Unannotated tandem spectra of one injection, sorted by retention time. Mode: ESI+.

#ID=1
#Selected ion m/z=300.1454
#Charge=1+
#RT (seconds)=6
        idx         m/z intensidade
===================================
          1    150.1636         160
          2    156.9217         154
          3    190.1723         137
          4    204.9031         344
          5    217.1041         235
          6    219.0493         208
          7    241.0688         382
          8    258.1548         387
          9    261.0897         197
         10    272.2860         205
         11    274.1555         245
         12    281.9493         176
         13    283.2030         999
         14    294.9208         274

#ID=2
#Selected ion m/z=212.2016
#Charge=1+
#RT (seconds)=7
        idx         m/z intensidade
===================================
          1     95.1237         163
          2    126.1101         999
          3    136.0951          91
          4    141.9721         114
          5    171.1626         104
          6    176.2297         232
          7    183.1739         676
          8    185.1549         397

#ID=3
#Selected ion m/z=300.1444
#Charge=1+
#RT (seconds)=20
        idx         m/z intensidade
===================================
          1    117.1147          44
          2    128.9282          49
          3    157.0801          71
          4    199.1003          62
          5    230.1293          47
          6    240.2389          37
          7    241.1111         168
          8    243.1928          67
          9    254.2912         140
         10    282.1508         156
         11    283.1968         999

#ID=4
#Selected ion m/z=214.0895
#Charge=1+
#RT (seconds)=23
        idx         m/z intensidade
===================================
          1    130.1068         146
          2    149.1068          54
          3    153.1002         112
          4    155.0799         238
          5    167.8412          56
          6    182.1985         174
          7    186.2382         100
          8    196.2017         999
          9    197.1901          91

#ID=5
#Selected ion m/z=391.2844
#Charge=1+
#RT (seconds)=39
        idx         m/z intensidade
===================================
          1    149.0802         999
          2    150.0321         497
          3    279.1589         278
          4    280.1900         732
          5    306.8531         285
          6    308.0403         230
          7    310.1118         255
          8    310.9196         571
          9    332.3123         361
         10    334.9741         222
         11    350.1686         259
         12    351.1734         426
         13    374.0280         945
         14    375.1035         400

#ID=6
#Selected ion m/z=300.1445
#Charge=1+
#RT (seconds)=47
        idx         m/z intensidade
===================================
          1    159.0177          80
          2    187.2351         120
          3    188.1049          31
          4    228.9958          75
          5    239.1099          48
          6    247.0778          36
          7    258.9672          42
          8    260.0938          89
          9    282.2357         134
         10    283.1664         999
         11    284.0568          78

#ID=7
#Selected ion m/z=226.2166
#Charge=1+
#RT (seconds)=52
        idx         m/z intensidade
===================================
          1    116.0037         293
          2    123.1052          58
          3    128.9335         328
          4    140.9716          41
          5    144.8663         122
          6    150.1698          62
          7    167.1862         999
          8    168.0893         252
          9    183.1959          78
         10    184.1953         168
         11    193.2155         245
         12    208.1332         799
         13    209.1781         185

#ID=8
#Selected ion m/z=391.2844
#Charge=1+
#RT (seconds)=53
        idx         m/z intensidade
===================================
          1    149.1369         634
          2    150.0802         228
          3    167.0536         338
          4    167.9839         293
          5    279.2318         302
          6    280.2248         999
          7    307.0005         221
          8    308.0362         205
          9    311.0107         362
         10    330.0822         169
         11    334.1563         156
         12    348.0650         325
         13    373.9731         213
         14    375.1791         483

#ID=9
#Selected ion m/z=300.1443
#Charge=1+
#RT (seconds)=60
        idx         m/z intensidade
===================================
          1    114.1489         128
          2    144.8509          48
          3    200.1441         143
          4    211.2029         184
          5    219.0946         184
          6    229.2237         355
          7    242.1949          56
          8    243.1758          64
          9    253.9243         201
         10    256.2333          88
         11    266.2408          82
         12    281.3197         123
         13    282.1623          53
         14    283.2256         999

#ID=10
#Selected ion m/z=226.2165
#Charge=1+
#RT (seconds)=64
        idx         m/z intensidade
===================================
          1    110.9642         134
          2    133.0777         100
          3    135.9484          93
          4    139.1635         126
          5    144.1840         284
          6    150.1562          65
          7    167.1503         999
          8    180.2066          50
          9    182.0429          74
         10    184.1889         112
         11    186.1883          74
         12    198.2238         116
         13    209.2037         251

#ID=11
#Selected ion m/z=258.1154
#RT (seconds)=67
        idx         m/z intensidade
===================================
          1    170.1698         167
          2    183.1602         238
          3    186.9853         149
          4    188.0410         158
          5    198.2394         409
          6    202.0927         254
          7    205.0531         157
          8    213.9708         116
          9    216.2076         141
         10    216.8447         215
         11    222.1978         190
         12    240.0938         688
         13    241.1587         999
         14    249.2632         361

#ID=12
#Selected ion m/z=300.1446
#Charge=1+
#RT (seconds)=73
        idx         m/z intensidade
===================================
          1    123.1251          81
          2    169.0922         110
          3    214.9205         134
          4    228.9096         104
          5    240.8286          81
          6    246.9806          49
          7    255.9660          57
          8    259.2984          73
          9    282.1925         999
         10    283.2160         592

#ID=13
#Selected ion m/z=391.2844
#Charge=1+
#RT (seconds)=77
        idx         m/z intensidade
===================================
          1    149.0113         999
          2    167.0789         481
          3    279.6956         542
          4    280.3424         762
          5    307.1081         254
          6    310.9554         557
          7    332.1194         275
          8    333.0764         222
          9    334.0171         247
         10    335.1232         254
         11    351.2943         343
         12    373.9344         273
         13    383.4224         257
         14    384.3543         390

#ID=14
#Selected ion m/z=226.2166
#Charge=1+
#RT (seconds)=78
        idx         m/z intensidade
===================================
          1    123.1609          70
          2    128.1300          63
          3    128.9308         137
          4    138.0207         277
          5    142.9786         125
          6    144.8545         109
          7    154.2005         130
          8    155.1894         215
          9    165.8300          58
         10    167.2148         999
         11    181.2142         162
         12    184.0192          65
         13    208.2258         619
         14    209.2643         384

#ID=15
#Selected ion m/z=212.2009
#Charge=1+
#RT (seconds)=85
        idx         m/z intensidade
===================================
          1    100.0912          59
          2    122.0574          37
          3    140.1187          60
          4    141.1542          94
          5    152.0796          49
          6    153.1828         999
          7    154.1757         236
          8    154.9977         145
          9    166.8372         204
         10    170.0604          85
         11    171.1536          41
         12    195.2243          72

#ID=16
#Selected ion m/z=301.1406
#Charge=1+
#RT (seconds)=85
        idx         m/z intensidade
===================================
          1    128.9530          21
          2    148.9229           9
          3    156.9129           8
          4    169.1202           7
          5    240.2319          33
          6    243.2184           9
          7    301.1436         999

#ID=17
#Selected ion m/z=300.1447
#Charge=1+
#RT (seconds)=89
        idx         m/z intensidade
===================================
          1    152.0816         103
          2    168.1909         303
          3    212.0674          99
          4    213.1513         225
          5    219.1174         133
          6    223.1924         111
          7    228.0631         200
          8    240.8076         418
          9    262.2923         105
         10    265.1830         170
         11    265.9474         187
         12    268.0667         313
         13    282.3040         997
         14    283.2427         999

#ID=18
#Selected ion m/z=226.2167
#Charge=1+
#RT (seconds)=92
        idx         m/z intensidade
===================================
          1     86.1116         159
          2    104.9463          31
          3    124.0026         109
          4    128.8503          73
          5    137.0788          55
          6    155.0610          77
          7    167.1475         999
          8    169.1776          45
          9    184.1102          58
         10    198.2473         153
         11    209.2350         508
         12    211.1848          85

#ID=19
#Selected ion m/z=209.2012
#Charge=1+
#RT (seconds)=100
        idx         m/z intensidade
===================================
          1    127.0461          41
          2    128.9806         121
          3    139.1009         206
          4    147.0977          54
          5    149.0359         719
          6    149.9614          48
          7    151.0445         178
          8    166.9442         346
          9    177.0959         105
         10    182.0809         186
         11    191.0935         999
         12    192.1516         174

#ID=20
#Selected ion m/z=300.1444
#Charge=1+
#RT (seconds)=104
        idx         m/z intensidade
===================================
          1    142.8655          52
          2    200.0496          57
          3    213.1202          44
          4    229.1756         109
          5    241.0331         139
          6    245.1905          52
          7    254.2762          42
          8    258.2144         125
          9    265.2603          83
         10    282.1472         380
         11    283.1778         999

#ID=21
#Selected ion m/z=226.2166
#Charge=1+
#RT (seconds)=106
        idx         m/z intensidade
===================================
          1     86.1224         714
          2    136.1767         109
          3    138.1060          69
          4    150.1636         107
          5    152.1849         305
          6    165.8920         529
          7    167.1868         999
          8    169.1144         148
          9    184.1373         257
         10    185.1693         104
         11    191.0317          65
         12    198.2242         287
         13    208.1958         953
         14    209.0795         261

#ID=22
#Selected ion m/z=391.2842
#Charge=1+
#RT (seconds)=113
        idx         m/z intensidade
===================================
          1    113.1268         317
          2    148.9696         999
          3    150.0777         478
          4    167.0762         345
          5    262.1016         337
          6    279.2577         449
          7    280.0982         768
          8    306.9622         218
          9    310.9583         243
         10    329.0197         219
         11    333.9402         301
         12    335.0917         224
         13    374.3549         348
         14    375.1467         309

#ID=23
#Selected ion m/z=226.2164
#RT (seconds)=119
        idx         m/z intensidade
===================================
          1    120.9234         275
          2    126.0473         442
          3    140.0089         497
          4    145.1699         604
          5    149.1151         648
          6    154.1723         787
          7    155.1725         999
          8    156.0440         409
          9    170.0250         471
         10    193.1216         806
         11    194.1547         733
         12    198.1550         363
         13    209.1487         971
         14    210.2648         861

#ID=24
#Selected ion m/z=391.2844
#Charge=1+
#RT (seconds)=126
        idx         m/z intensidade
===================================
          1    114.1360         196
          2    149.1058         909
          3    150.1044         675
          4    250.0435         277
          5    279.2322         980
          6    280.2261         588
          7    307.0327         419
          8    311.0451         387
          9    319.8562         208
         10    334.0292         291
         11    351.1192         232
         12    355.4112         198
         13    374.1725         704
         14    375.1623         999

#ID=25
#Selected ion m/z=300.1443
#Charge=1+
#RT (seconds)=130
        idx         m/z intensidade
===================================
          1    138.1711          43
          2    156.1549          44
          3    216.1678         171
          4    219.0813         181
          5    240.2594         138
          6    241.2363         250
          7    242.0779         130
          8    255.2550          64
          9    256.1768          42
         10    265.1300          32
         11    272.1360         108
         12    282.1994         292
         13    283.1843         999

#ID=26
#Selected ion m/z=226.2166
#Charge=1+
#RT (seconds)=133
        idx         m/z intensidade
===================================
          1    123.0775         181
          2    127.1383         100
          3    138.1141          67
          4    143.1711         125
          5    167.2053         999
          6    183.1874          68
          7    185.1769          48
          8    193.1729         186
          9    198.1723         154
         10    208.2222         666
         11    209.2206          54

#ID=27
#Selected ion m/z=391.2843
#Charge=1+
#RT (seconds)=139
        idx         m/z intensidade
===================================
          1    113.1273         279
          2    149.0142         931
          3    150.0703         543
          4    167.0535         333
          5    261.2044         164
          6    280.1809         999
          7    334.0921         575
          8    337.1454         158
          9    351.1223         165
         10    356.8910         375
         11    369.0985         212
         12    374.2112         691
         13    375.2509         456
         14    384.2810         757

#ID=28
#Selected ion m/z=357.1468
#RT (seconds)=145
        idx         m/z intensidade
===================================
          1     89.0923         178
          2    133.0221         116
          3    170.1497         124
          4    227.1412         101
          5    269.2610         110
          6    297.3621         170
          7    298.1431         126
          8    299.2373         307
          9    311.1438          97
         10    321.0717          93
         11    325.2617         100
         12    339.2538         999
         13    340.1880         696
         14    348.8676         512

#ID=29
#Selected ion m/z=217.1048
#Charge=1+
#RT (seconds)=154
        idx         m/z intensidade
===================================
          1    155.0995         484
          2    158.1275         694
          3    159.0711         126
          4    173.1856         588
          5    176.0497         596
          6    189.0415         259
          7    199.1505         999

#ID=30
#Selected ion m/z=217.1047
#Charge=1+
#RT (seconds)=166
        idx         m/z intensidade
===================================
          1     84.1063         202
          2     86.1077          69
          3    129.1223         190
          4    129.9981          97
          5    142.1232         229
          6    148.1946          62
          7    155.1990         946
          8    158.0822         242
          9    185.1337         238
         10    189.1288         122
         11    199.1509         999

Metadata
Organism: Homo sapiens
MS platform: LTQ Orbitrap Velos
Study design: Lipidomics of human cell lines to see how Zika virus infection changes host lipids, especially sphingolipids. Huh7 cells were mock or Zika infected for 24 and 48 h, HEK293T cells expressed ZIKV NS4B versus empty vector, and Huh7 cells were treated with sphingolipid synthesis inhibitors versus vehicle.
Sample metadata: method: positive ion mode lipidomics, LC-MS/MS; material: cultured cells (lipid extract); time: 48 h post infection; strain: Huh7 cell line; treatment: Zika virus infection
Data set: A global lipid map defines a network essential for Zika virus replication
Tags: lipidomics, Zika virus
